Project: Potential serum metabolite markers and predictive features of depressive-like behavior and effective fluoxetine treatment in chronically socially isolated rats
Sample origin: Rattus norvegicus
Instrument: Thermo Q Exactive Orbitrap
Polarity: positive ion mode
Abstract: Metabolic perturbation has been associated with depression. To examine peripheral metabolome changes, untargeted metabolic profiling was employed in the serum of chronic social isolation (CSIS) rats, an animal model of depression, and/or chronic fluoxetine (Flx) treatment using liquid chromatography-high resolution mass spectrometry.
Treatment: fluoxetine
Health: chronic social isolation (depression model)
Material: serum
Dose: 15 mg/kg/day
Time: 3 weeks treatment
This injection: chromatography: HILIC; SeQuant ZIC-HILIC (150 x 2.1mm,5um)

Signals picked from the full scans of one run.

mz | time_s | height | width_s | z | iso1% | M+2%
139.1188 | 660 | 2.2e5 | 220 | - | - | -
85.0669 | 660 | 1.2e5 | 23 | - | - | -
106.0525 | 660 | 8.5e4 | 16 | - | - | -
241.1540 | 663 | 1.7e6 | 13 | - | - | -
64.0156 | 663 | 1.6e6 | 26 | - | - | -
123.0853 | 663 | 8.6e5 | 33 | - | - | -
88.0755 | 663 | 5.0e5 | 29 | - | - | -
125.0150 | 663 | 4.6e5 | 52 | - | - | -
130.1588 | 663 | 4.3e5 | 52 | - | - | -
166.0415 | 663 | 4.0e5 | 52 | - | - | -
60.0558 | 667 | 3.8e5 | 10 | - | - | -
132.0653 | 670 | 1.3e6 | 16 | - | - | -
64.0099 | 670 | 4.4e5 | 13 | - | - | -
80.9478 | 670 | 2.9e5 | 23 | - | - | -
105.0308 | 670 | 2.4e5 | 29 | - | - | -
105.0394 | 673 | 1.5e6 | 29 | - | - | -
784.8646 | 673 | 1.4e6 | 36 | 1 | 16 | -
105.0451 | 673 | 1.4e6 | 23 | - | - | -
230.1573 | 673 | 9.9e5 | 13 | - | - | -
70.5405 | 673 | 9.8e5 | 13 | - | - | -
226.9362 | 673 | 8.0e5 | 39 | - | - | -
312.0036 | 673 | 7.6e5 | 10 | - | - | -
120.0650 | 673 | 7.5e5 | 16 | - | - | -
406.9519 | 673 | 6.5e5 | 49 | - | - | -
105.0371 | 673 | 6.2e5 | 26 | - | - | -
78.0946 | 673 | 5.6e5 | 26 | - | - | -
542.9268 | 673 | 4.9e5 | 49 | - | - | -
64.0214 | 673 | 4.3e5 | 29 | - | - | -
64.0131 | 673 | 4.2e5 | 13 | - | - | -
294.9211 | 673 | 4.1e5 | 39 | - | - | -
202.9900 | 673 | 3.4e5 | 39 | - | - | -
352.8968 | 673 | 3.0e5 | 49 | - | - | -
85.6487 | 673 | 2.8e5 | 13 | - | - | -
93.2029 | 673 | 2.6e5 | 39 | - | - | -
90.7300 | 673 | 2.5e5 | 36 | - | - | -
107.7267 | 673 | 2.3e5 | 39 | - | - | -
105.0543 | 673 | 2.2e5 | 29 | - | - | -
304.8935 | 673 | 2.1e5 | 19 | - | - | -
291.1661 | 673 | 1.3e5 | 39 | - | - | -
65.0129 | 676 | 1.5e6 | 39 | - | - | -
